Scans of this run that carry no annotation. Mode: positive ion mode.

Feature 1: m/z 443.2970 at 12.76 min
97.8615 8
109.0316 9
110.9411 11
161.0986 8
171.9057 9
177.0042 8
200.2379 74
201.2409 30
212.2240 11
228.2734 8
242.2775 10
251.9922 8
263.0669 10
271.2181 8
301.2146 9
341.1838 8
397.2831 8
443.2961 100

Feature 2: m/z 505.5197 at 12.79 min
186.2219 3
187.2297 2
191.7683 1
200.1714 2
200.2379 18
202.0884 2
213.2200 1
226.9467 1
228.2706 2
229.2884 1
242.2836 7
243.2877 1
270.1029 1
270.3151 100
271.3186 28
272.3223 2
389.8812 1
503.3181 4

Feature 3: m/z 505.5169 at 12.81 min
69.8917 1
130.1588 1
152.1439 1
158.1872 1
186.2220 2
200.2362 14
201.2417 3
204.1167 1
228.2675 3
242.2855 6
243.2861 2
269.7422 1
270.2173 1
270.2702 1
270.3153 100
271.3181 22
272.3212 5
503.3104 4

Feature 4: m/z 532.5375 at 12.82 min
144.1796 2
186.2218 4
187.2275 2
200.2371 16
201.2399 3
242.2874 3
256.2964 5
269.7829 2
270.2605 2
270.3150 100
271.3189 29
272.3223 3
298.3485 3
299.3600 2
331.0748 2
336.2160 2
367.1215 2
489.3385 2

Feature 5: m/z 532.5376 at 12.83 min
83.0847 2
87.0092 2
116.1406 1
130.1562 2
163.1562 2
186.2213 7
200.2379 17
201.2430 4
256.2994 13
269.1433 2
270.3153 100
271.3193 21
272.3219 3
298.3462 6
458.6584 2
483.5110 1
485.3485 2
530.6495 1

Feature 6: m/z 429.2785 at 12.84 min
90.9996 5
174.9974 7
200.2377 22
201.2341 7
207.1094 7
215.0276 6
228.2691 8
239.0735 8
256.1205 5
270.3382 6
291.1744 8
339.2369 6
371.2156 5
383.2607 9
383.3074 5
422.7908 12
424.8492 5
429.2792 100

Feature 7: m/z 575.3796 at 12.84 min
52.0040 7
130.1644 5
140.1176 6
186.2191 11
199.7975 5
200.2389 46
228.2686 63
229.2691 10
233.1876 6
242.2873 9
270.3144 100
271.0511 6
271.3219 34
272.3322 10
298.3386 10
401.1712 6
401.3504 7
575.3795 53

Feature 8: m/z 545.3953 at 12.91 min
116.1445 1
200.2374 100
201.2407 16
270.3154 14
271.3178 3

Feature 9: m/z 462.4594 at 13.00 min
116.1449 3
124.9562 1
144.1819 1
148.0624 1
183.0367 1
186.2226 1
198.7648 1
199.2331 1
200.2377 100
201.0795 1
201.2406 19
202.2439 1
228.2700 3
242.2852 1
270.3144 13
271.3162 2
460.2942 1

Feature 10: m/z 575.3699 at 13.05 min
123.9539 5
168.9061 4
200.1460 6
200.2357 33
201.2400 9
221.1419 5
226.8837 6
228.0919 4
228.2689 11
230.8742 5
242.2835 5
268.8889 5
270.3149 100
271.3121 17
271.9058 5
272.3210 8
298.3488 7
575.3752 48

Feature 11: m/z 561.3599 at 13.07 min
60.0066 10
130.1596 13
144.1651 9
186.2210 10
200.2370 13
201.2406 14
215.2520 12
216.2593 9
270.3167 76
271.3164 37
288.2105 10
298.3468 11
299.3488 9
328.8540 9
439.8559 9
549.7615 10
559.3961 9
561.3568 100

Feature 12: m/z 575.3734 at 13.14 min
144.9801 8
200.2358 43
201.2413 8
228.2703 39
229.2771 7
231.2126 6
242.2711 12
256.3080 7
270.3142 100
271.3202 25
272.8001 7
284.2289 7
314.2938 7
409.2455 7
450.5295 6
495.9460 8
539.7081 7
575.3706 59

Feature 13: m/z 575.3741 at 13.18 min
81.0695 6
116.1448 5
193.8244 7
200.2387 30
201.2449 10
202.2438 5
219.0510 6
228.2702 43
229.2689 11
242.2826 9
243.2837 5
270.3138 100
271.3194 29
299.3498 10
299.3750 5
416.1871 5
509.4047 6
575.3711 24

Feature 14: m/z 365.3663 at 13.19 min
98.9618 5
113.8448 5
116.1426 10
130.1617 13
131.1573 5
135.1159 5
144.1818 4
154.0573 5
164.9996 5
166.1659 5
172.2106 5
173.2085 5
185.0105 4
186.2264 5
191.0009 5
200.2364 100
201.2404 17
363.2884 6

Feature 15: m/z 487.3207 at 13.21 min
76.9356 3
102.1369 2
107.9817 3
144.1729 8
161.8512 3
170.0627 3
170.9686 3
199.9716 2
200.2376 100
201.2383 12
209.1051 2
228.2647 10
242.2804 3
256.3020 4
270.3134 22
271.3174 12
298.3366 2
487.3206 53

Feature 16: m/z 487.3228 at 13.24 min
67.0707 4
116.1455 6
130.1616 4
144.1772 5
154.0104 4
176.9168 4
187.9720 4
200.2362 100
201.2431 31
202.2398 4
228.2632 5
256.3057 5
270.3135 28
271.3195 9
272.3254 4
441.3203 5
476.2779 5
487.3215 66

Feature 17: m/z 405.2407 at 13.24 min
68.9905 5
112.1292 7
117.9728 4
119.0808 6
130.0079 6
130.1589 100
131.1623 7
132.1700 7
144.1775 11
169.1075 6
170.1457 6
172.2039 6
199.9772 5
200.2366 47
201.2380 10
242.2911 5
351.1540 6
356.2681 5

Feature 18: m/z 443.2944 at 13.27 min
52.0083 9
67.0430 10
116.1384 7
130.1568 13
139.8353 9
172.9862 10
184.1975 15
200.2357 63
201.0327 7
201.2431 7
228.2569 8
286.1657 7
299.0930 8
325.2376 12
345.1899 7
406.8964 7
441.3076 7
443.2962 100

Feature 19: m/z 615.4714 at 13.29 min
91.0128 1
144.8365 1
163.1967 1
179.9357 1
186.2232 2
199.1124 2
200.2376 10
201.2410 2
213.0412 1
216.9320 2
249.1161 2
266.2097 2
270.3145 100
271.2038 1
271.3181 24
271.7417 2
272.3209 4
273.1570 2

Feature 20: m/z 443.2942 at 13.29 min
102.1248 8
105.9874 6
119.9544 6
130.1601 8
145.1812 8
178.1908 8
184.1996 7
200.2363 75
201.2379 22
215.0361 6
257.3018 6
270.3152 7
344.0828 8
359.2909 7
365.1547 8
434.8673 8
441.2408 6
443.2942 100

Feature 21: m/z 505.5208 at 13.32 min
51.9825 2
104.1211 1
130.1561 2
186.1396 2
186.2226 4
187.2270 2
200.2364 20
201.2398 3
228.2737 3
242.2854 11
243.2859 2
268.9214 2
270.2405 2
270.3150 100
271.3175 18
272.3213 5
297.1230 2
503.3182 4

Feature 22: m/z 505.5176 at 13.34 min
116.1426 4
130.1575 2
158.1962 3
173.2111 2
186.2206 3
196.2088 2
200.2376 13
201.2424 3
228.2682 5
229.2763 3
242.2815 10
243.2824 4
244.2320 2
269.7565 2
270.3146 100
271.3174 17
272.3170 4
503.3149 6

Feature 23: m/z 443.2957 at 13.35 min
116.1383 8
130.1649 8
158.1851 8
169.9798 8
172.9940 8
178.1722 7
184.1986 11
200.2376 83
201.2397 20
202.8065 7
211.0728 8
222.2605 7
228.2678 8
242.2803 9
319.1613 9
389.2060 7
441.3311 13
443.2984 100

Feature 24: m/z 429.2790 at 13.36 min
84.0787 8
113.1037 7
116.0548 6
116.1448 6
130.1575 7
144.1666 8
163.9365 11
200.2379 16
206.1863 7
218.1281 6
228.2719 7
270.3151 6
272.2466 7
340.0975 6
346.9203 6
378.1409 7
427.2284 9
429.2800 100

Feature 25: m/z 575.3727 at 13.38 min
116.1400 7
129.8493 9
130.1566 8
144.1770 7
186.2184 11
187.2232 7
200.2368 30
227.9039 8
228.2686 63
229.2669 21
242.2834 10
243.2898 8
270.3157 100
271.3207 39
276.2329 7
299.3572 9
300.1354 8
575.3715 54

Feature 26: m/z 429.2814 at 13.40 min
119.8542 9
130.1610 16
145.9894 6
146.9059 7
186.9975 7
200.2365 17
201.0299 7
201.2422 7
208.1719 9
242.2803 8
300.1733 6
335.1703 7
341.1797 11
359.2117 9
360.1881 7
383.2759 6
427.2242 6
429.2795 100

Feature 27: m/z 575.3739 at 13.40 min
161.1135 7
171.0569 9
174.1279 6
183.1145 7
186.2236 6
191.0366 7
200.2371 31
201.2415 12
226.1864 7
228.2686 58
230.2741 6
270.3115 100
271.3214 16
298.3485 19
299.3486 10
364.1867 6
438.2687 7
575.3694 67

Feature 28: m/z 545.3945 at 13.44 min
116.1435 1
200.2376 100
201.2405 14
270.3151 14
271.3176 4

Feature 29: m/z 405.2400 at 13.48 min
96.0529 6
116.1391 9
116.1576 7
128.1474 6
130.1593 100
131.1600 15
144.1691 10
172.2016 7
186.2209 10
197.1147 5
200.2373 51
201.2388 13
232.0686 5
247.1060 6
256.3047 5
270.3186 7
311.2212 6
391.1613 6

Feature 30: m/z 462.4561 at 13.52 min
116.1410 2
186.2250 2
200.2353 100
201.2387 15
202.2419 1
228.2612 3
229.2617 1
270.3122 11
271.3138 1
460.2762 1

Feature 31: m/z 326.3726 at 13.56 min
102.1245 25
115.9590 10
116.1414 10
118.9711 13
133.9685 10
174.8603 10
192.8711 13
198.2305 10
200.2349 39
210.8854 10
214.2522 30
217.8940 11
230.8780 12
233.9008 27
238.8802 20
243.8802 30
263.8801 11
326.3711 100

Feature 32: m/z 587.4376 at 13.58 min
144.1803 8
151.1386 8
158.1842 7
168.8138 8
186.2244 7
200.2347 26
201.2307 29
242.1231 8
242.2811 100
243.2836 29
256.2966 8
270.3145 33
271.3248 8
273.3305 11
298.3363 10
377.1133 7
437.1870 7
575.7067 10

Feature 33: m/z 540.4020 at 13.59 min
89.0559 12
98.0040 7
116.1403 12
178.1199 8
200.2352 100
201.2386 16
236.9517 7
270.3126 45
271.3227 8
312.2814 8
343.2206 13
383.8169 9
405.8182 8
441.7930 10
442.7950 9
467.8341 11
477.8086 9
493.8844 9

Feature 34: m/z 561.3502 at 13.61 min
128.1434 9
130.1546 9
186.2191 7
200.2372 66
201.2365 12
214.2494 13
216.2262 7
242.2776 7
244.2740 8
266.9825 9
270.0671 7
270.3112 40
271.3174 19
298.3420 26
459.7991 10
495.8387 9
559.3756 16
561.3510 100

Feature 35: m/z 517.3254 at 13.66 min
144.1707 7
172.2092 20
173.2064 6
184.2097 7
200.2341 78
201.2407 15
214.2563 6
224.1528 7
229.2677 7
242.2808 28
243.2805 6
256.2983 25
270.3089 41
341.1835 6
445.8956 7
480.1023 6
515.3547 6
517.3255 100

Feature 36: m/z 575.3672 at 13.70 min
131.1604 5
176.1807 7
198.8888 5
200.2369 22
201.9109 4
228.2646 22
229.2683 7
230.2680 5
242.2845 13
270.2566 6
270.3128 100
270.9956 5
271.3155 16
272.3153 5
277.9042 4
298.3460 9
314.2798 4
575.3710 50

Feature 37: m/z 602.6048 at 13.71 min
79.9415 8
97.9292 8
133.0796 7
136.1051 6
186.2207 8
200.2365 14
201.0503 6
201.2392 6
221.0035 6
256.2979 44
257.3020 18
270.1848 9
270.3108 100
271.3143 18
298.3495 11
341.2166 8
471.7461 6
532.3482 6

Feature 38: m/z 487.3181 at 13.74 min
116.1420 4
140.1489 3
142.1657 4
144.1724 8
144.8613 5
145.1715 3
146.1207 3
183.0831 5
200.2355 100
201.2387 15
214.2466 5
228.2673 9
270.3114 22
271.3141 6
387.4197 3
413.1226 3
477.8054 4
487.3179 53

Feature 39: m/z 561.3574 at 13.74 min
114.1344 11
116.1371 9
130.1542 10
200.2354 76
201.2366 12
214.2542 17
216.2744 11
236.1813 11
259.1997 13
266.9371 10
270.3101 50
271.3138 15
298.3454 40
299.3408 22
300.3562 10
441.7912 11
477.8123 14
561.3515 100

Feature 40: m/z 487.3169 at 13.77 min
130.1566 8
144.1726 6
173.2067 4
200.2351 100
201.2403 16
202.2471 4
228.2660 6
236.0072 4
254.7546 4
270.3094 11
271.3181 9
298.3580 4
299.0554 4
372.1694 3
417.0630 3
421.1853 4
441.3071 4
487.3164 72

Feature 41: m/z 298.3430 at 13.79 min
58.9757 1
74.0215 1
84.9256 1
100.1109 2
102.1277 4
130.1562 2
168.9920 2
177.0048 1
184.2046 2
185.8584 1
186.2199 80
187.2225 17
188.2259 3
213.1260 1
214.2502 3
292.7469 2
293.7102 1
298.3429 100

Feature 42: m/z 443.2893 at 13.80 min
117.1461 8
130.1577 13
172.2105 10
182.9916 11
188.9933 11
200.2355 100
201.0221 11
201.2367 14
202.2528 11
204.1143 8
228.2592 9
242.2716 8
242.2994 12
270.3187 8
310.2264 9
397.2760 10
423.0598 8
443.2898 95

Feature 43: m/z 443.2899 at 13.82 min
57.9725 8
88.0254 6
116.1457 7
130.1584 13
132.9788 6
150.0775 7
158.9669 7
172.1957 6
184.1982 6
200.2337 59
228.2545 6
242.2809 11
270.3285 7
355.2070 8
370.3043 7
398.2894 6
437.2286 7
443.2910 100

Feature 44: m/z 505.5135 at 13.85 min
89.0728 2
116.1414 3
130.1574 3
176.0883 2
185.1410 2
186.2212 3
200.2354 22
201.2361 9
228.2705 4
229.2755 3
242.2807 11
243.2849 2
244.2186 2
270.3116 100
271.1953 2
271.3150 22
272.3229 2
503.3051 5

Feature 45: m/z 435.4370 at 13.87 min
77.0865 2
102.1277 2
109.8454 2
116.1420 4
120.8649 1
126.1218 1
130.1575 1
153.0163 1
173.1046 1
199.1694 1
200.2352 100
201.2388 18
243.2881 1
244.2211 2
270.1455 1
270.3121 11
271.3163 2
360.1542 1

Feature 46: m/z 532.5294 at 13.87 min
85.1016 1
133.9685 1
186.2225 2
200.2358 11
201.2398 4
205.7876 1
216.0056 1
222.1545 2
242.2760 3
256.2948 6
257.2945 2
258.3108 2
270.3118 100
271.2149 1
271.3162 16
272.3207 6
298.3392 5
316.2386 1

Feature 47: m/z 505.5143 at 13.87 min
102.1247 2
116.1379 2
124.8615 2
128.1434 2
131.1627 2
158.1934 2
173.8560 2
186.2198 5
200.0594 2
200.2350 34
201.2399 6
228.2671 4
235.9370 2
242.2820 10
243.2860 2
270.3110 100
271.3148 28
503.3096 7

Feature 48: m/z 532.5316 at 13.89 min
96.0051 1
116.1419 2
130.1507 2
172.2031 1
186.2214 5
187.2195 2
191.9671 1
200.2339 16
201.2407 4
209.0022 1
256.2956 7
257.2992 1
270.2141 2
270.3117 100
270.8157 2
271.3161 23
272.3156 2
298.3424 2

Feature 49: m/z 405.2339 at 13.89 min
46.9765 5
102.1217 4
116.1478 7
118.9668 5
128.1389 5
130.1575 100
131.1635 21
144.1728 8
166.9671 4
172.2010 11
200.2354 47
201.2428 4
267.1969 5
272.3159 5
303.1496 5
311.1970 4
361.2037 6
403.3753 4

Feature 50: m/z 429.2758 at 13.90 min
120.0533 9
130.1614 9
132.1617 10
144.1421 9
159.1875 8
172.9844 8
187.0173 10
189.0261 12
200.2360 35
201.2364 23
214.2417 8
289.1125 10
289.1902 9
293.0531 8
324.3206 9
345.2342 9
357.2104 14
429.2762 100

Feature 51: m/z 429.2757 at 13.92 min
117.1504 9
130.1564 11
144.1762 8
157.0131 8
158.1849 9
172.1905 9
184.1982 12
185.0058 9
188.0326 8
200.2332 27
202.2500 11
240.2585 9
270.3040 14
343.2280 12
368.2645 9
384.2796 11
396.7754 10
429.2762 100

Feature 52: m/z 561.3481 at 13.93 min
128.1457 13
129.1512 13
130.1607 23
186.2217 12
200.2349 77
201.2377 15
219.9911 13
255.2816 12
256.2937 16
270.3121 55
271.3156 47
272.3157 19
277.2121 13
298.3430 36
439.8250 17
441.7930 18
477.8111 15
561.3506 100

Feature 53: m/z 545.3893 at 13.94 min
116.1426 1
200.2356 100
201.2382 17
202.2419 2
270.3123 14
271.3163 3

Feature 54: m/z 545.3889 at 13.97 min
116.1423 2
200.2355 100
201.2389 16
202.2413 2
242.2798 2
270.3120 16
271.3153 5

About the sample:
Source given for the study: environmental samples
Mass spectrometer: maXis
Preparation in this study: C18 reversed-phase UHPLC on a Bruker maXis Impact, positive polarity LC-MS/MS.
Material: bacterial isolate
Setting: cave
Title: Cave Bacteria Metabolic Profiling
MassIVE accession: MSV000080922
